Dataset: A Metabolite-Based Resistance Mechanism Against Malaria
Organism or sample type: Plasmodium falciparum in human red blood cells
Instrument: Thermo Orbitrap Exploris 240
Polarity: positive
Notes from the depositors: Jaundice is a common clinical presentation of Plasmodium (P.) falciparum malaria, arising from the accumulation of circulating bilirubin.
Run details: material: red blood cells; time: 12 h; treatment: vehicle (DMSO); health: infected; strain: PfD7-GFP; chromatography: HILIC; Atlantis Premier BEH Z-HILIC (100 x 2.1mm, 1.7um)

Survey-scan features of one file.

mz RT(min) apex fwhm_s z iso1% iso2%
721.4781 16.95 3.9e5 25 - - -
888.1746 16.95 3.9e5 15 - - -
794.5246 16.95 3.0e5 23 - - -
723.3354 16.95 3.0e5 8 - - -
723.1445 16.95 2.4e5 18 - - -
760.4494 16.95 2.3e5 9 - - -
805.6876 16.96 3.2e5 29 - - -
813.1616 16.96 2.3e5 10 - - -
795.9470 16.96 2.1e5 6 - - -
846.8856 16.96 1.9e5 14 - - -
893.8761 16.96 1.8e5 10 - - -
886.5868 16.96 1.6e5 6 - - -
794.1043 16.98 2.8e5 20 - - -
894.1718 16.98 2.6e5 18 - - -
845.4951 16.98 2.1e5 7 - - -
887.0572 16.98 2.1e5 6 - - -
845.3843 16.98 1.8e5 5 2 105 -
98.9744 16.98 1.2e5 5 - - -
838.8873 16.99 5.3e5 29 - - -
888.5851 16.99 3.0e5 6 1 72 -
888.4094 16.99 3.0e5 30 - - -
839.4421 16.99 2.8e5 15 - - -
795.5251 16.99 1.8e5 13 - - -
754.8993 16.99 1.5e5 7 - - -
836.1621 16.99 1.3e5 5 - - -
892.9985 17.01 5.1e5 12 - - -
759.7023 17.01 5.0e5 12 - - -
838.0528 17.01 3.6e5 11 - - -
723.2878 17.01 3.5e5 23 - - -
797.7895 17.01 2.5e5 14 - - -
839.1652 17.01 2.0e5 17 - - -
800.7362 17.01 1.8e5 6 - - -
836.3294 17.01 1.4e5 9 - - -
88.5504 17.01 1.3e5 32 - - -
801.9980 17.01 1.3e5 6 - - -
146.1649 17.01 1.1e5 10 - - -
797.5278 17.02 5.3e5 7 - - -
795.9971 17.02 2.7e5 7 - - -
796.5778 17.02 2.3e5 13 - - -
848.1636 17.02 1.9e5 8 - - -
896.3467 17.02 1.2e5 6 - - -
800.1029 17.04 3.2e5 30 - - -
894.2885 17.04 3.1e5 23 - - -
794.2094 17.04 2.1e5 14 - - -
184.0730 17.04 2.0e5 46 - - -
760.2977 17.04 2.0e5 20 - - -
893.7034 17.04 1.7e5 19 - - -
88.5562 17.04 1.6e5 36 - - -
882.5209 17.04 1.2e5 11 - - -
805.8458 17.05 3.0e5 7 - - -
846.7741 17.05 2.6e5 17 - - -
802.6295 17.05 2.3e5 12 - - -
857.1677 17.05 2.2e5 32 - - -
801.6294 17.05 2.1e5 11 - - -
887.4672 17.05 1.8e5 16 - - -
796.6311 17.05 1.8e5 6 - - -
837.4401 17.05 1.6e5 6 3 97 -
837.8307 17.05 1.5e5 14 - - -
203.2226 17.05 1.0e5 15 - - -
796.1577 17.07 4.5e5 9 - - -
723.2398 17.07 4.3e5 7 - - -
794.8941 17.07 3.1e5 35 - - -
846.7180 17.07 2.8e5 19 - - -
894.4072 17.07 2.4e5 38 - - -
843.2751 17.07 2.2e5 12 - - -
845.7753 17.07 2.2e5 9 - - -
93.4698 17.07 2.0e5 37 - - -
793.8412 17.07 1.8e5 11 - - -
839.2211 17.07 1.6e5 6 3 200 -
721.3351 17.08 5.5e5 19 - - -
857.3682 17.08 3.3e5 32 - - -
794.9985 17.08 3.2e5 6 - - -
799.8383 17.08 3.2e5 20 - - -
795.3153 17.08 2.6e5 18 - - -
779.4267 17.08 2.4e5 32 - - -
758.1508 17.08 2.3e5 8 - - -
839.2758 17.08 2.2e5 27 3 121 -
890.2920 17.08 2.0e5 24 - - -
813.2154 17.08 2.0e5 22 - - -
88.5738 17.08 1.9e5 35 - - -
88.5679 17.08 1.9e5 38 - - -
805.7939 17.08 1.7e5 16 - - -
845.5486 17.08 1.7e5 7 - - -
88.5796 17.08 1.7e5 35 - - -
889.1165 17.08 1.6e5 24 - - -
795.1043 17.08 1.5e5 7 - - -
889.2935 17.08 1.5e5 6 - - -
779.3354 17.08 1.4e5 13 - - -
93.5007 17.08 1.4e5 34 - - -
796.1048 17.10 4.6e5 17 - - -
721.0962 17.10 4.2e5 5 - - -
793.8935 17.10 3.7e5 5 - - -
88.5621 17.10 2.2e5 38 - - -
888.9385 17.10 2.0e5 21 - - -
801.3124 17.10 1.9e5 20 - - -
843.1661 17.10 1.9e5 10 - - -
837.3309 17.10 1.9e5 17 - - -
852.7225 17.10 1.8e5 10 - - -
888.8199 17.10 1.5e5 12 - - -
836.2213 17.10 1.4e5 18 - - -
890.3512 17.12 3.7e5 6 - - -
837.8845 17.12 3.7e5 4 - - -
888.0567 17.12 3.5e5 22 - - -
887.2908 17.12 2.7e5 6 - - -
837.2210 17.12 2.5e5 12 - - -
892.8211 17.12 2.0e5 18 - - -
798.7369 17.12 2.0e5 13 - - -
896.2922 17.12 1.5e5 6 - - -
888.2326 17.13 3.5e5 10 - - -
896.4658 17.13 2.8e5 10 - - -
894.5249 17.13 2.7e5 28 - - -
799.7884 17.13 2.4e5 36 - - -
779.7911 17.13 2.4e5 40 - - -
887.5261 17.13 2.4e5 22 - - -
756.9507 17.13 2.3e5 7 - - -
887.7030 17.13 1.6e5 14 - - -
74.0599 17.13 1.1e5 39 - - -
794.6835 17.15 3.6e5 16 - - -
758.6001 17.15 3.3e5 8 - - -
896.6434 17.15 2.7e5 16 - - -
889.5861 17.15 2.6e5 19 - - -
888.9972 17.15 2.6e5 16 - - -
850.5038 17.15 2.4e5 28 - - -
885.6313 17.15 2.4e5 9 - - -
755.0486 17.15 2.4e5 15 - - -
844.1622 17.15 2.3e5 5 - - -
813.1100 17.15 2.3e5 13 - - -
839.9984 17.15 2.0e5 18 - - -
882.5760 17.15 1.9e5 14 - - -
886.2919 17.15 1.7e5 10 - - -
849.1637 17.15 1.5e5 11 - - -
850.3921 17.16 3.6e5 31 - - -
799.9440 17.16 2.8e5 29 - - -
796.5260 17.16 2.4e5 29 - - -
760.4481 17.16 2.3e5 6 - - -
837.4959 17.16 2.1e5 10 - - -
847.1074 17.16 2.1e5 12 - - -
802.1535 17.16 1.9e5 7 - - -
837.5509 17.16 1.4e5 10 - - -
894.0536 17.18 4.0e5 37 - - -
800.2076 17.18 3.8e5 23 - - -
758.4505 17.18 3.3e5 8 - - -
839.1089 17.18 2.9e5 6 - - -
759.9972 17.18 2.8e5 8 - - -
887.9386 17.18 2.7e5 30 - - -
846.9416 17.18 2.5e5 14 - - -
802.3662 17.18 2.4e5 13 - - -
802.3132 17.18 2.3e5 34 - - -
758.3506 17.18 2.1e5 12 - - -
896.3478 17.18 1.8e5 11 - - -
765.4023 17.18 1.6e5 12 - - -
882.3524 17.18 1.6e5 6 - - -
845.6636 17.18 1.6e5 13 - - -
805.4203 17.18 1.5e5 5 - - -
779.8814 17.18 1.5e5 6 - - -
146.1649 17.18 9.8e4 8 - - -
891.6457 17.19 4.4e5 12 - - -
793.9990 17.19 4.2e5 5 - - -
793.9455 17.19 3.8e5 6 - - -
844.7186 17.19 3.7e5 15 - - -
794.0515 17.19 3.3e5 23 - - -
756.5000 17.19 3.2e5 11 - - -
891.5275 17.19 2.9e5 18 1 69 -
840.8874 17.19 2.6e5 10 - - -
846.1636 17.19 2.6e5 11 - - -
759.7516 17.19 2.6e5 8 - - -
885.7981 17.19 2.3e5 14 - - -
857.7689 17.19 1.8e5 30 - - -
889.1757 17.19 1.5e5 8 - - -
755.0018 17.19 1.5e5 10 - - -
837.3851 17.19 1.5e5 12 3 97 -
93.5068 17.19 1.2e5 14 - - -
723.3827 17.21 3.9e5 14 - - -
839.2774 17.21 3.5e5 6 - - -
888.1148 17.21 3.2e5 25 - - -
805.6356 17.21 2.3e5 10 - - -
760.3986 17.21 2.2e5 26 - - -
805.8453 17.21 2.1e5 6 - - -
847.0537 17.21 2.0e5 10 - - -
723.4318 17.21 1.9e5 5 - - -
887.2326 17.21 1.9e5 21 - - -
895.4073 17.21 1.8e5 9 - - -
896.9362 17.21 1.6e5 6 - - -
186.9807 17.21 1.2e5 62 - - -
98.9744 17.21 1.2e5 20 - - -
839.0538 17.22 4.3e5 8 - - -
800.0502 17.22 3.5e5 17 - - -
857.4686 17.22 3.3e5 26 - - -
885.5766 17.22 3.2e5 27 - - -
756.4498 17.22 3.0e5 17 - - -
841.9988 17.22 3.0e5 38 - - -
839.3329 17.22 2.6e5 29 2 78 -
858.2270 17.22 2.4e5 10 - - -
845.4399 17.22 2.2e5 7 - - -
845.8851 17.22 2.1e5 17 - - -
93.4945 17.22 2.0e5 37 - - -
805.4771 17.22 1.7e5 8 - - -
895.1114 17.22 1.6e5 12 - - -
798.7897 17.22 1.6e5 7 - - -
93.4636 17.22 1.6e5 35 - - -
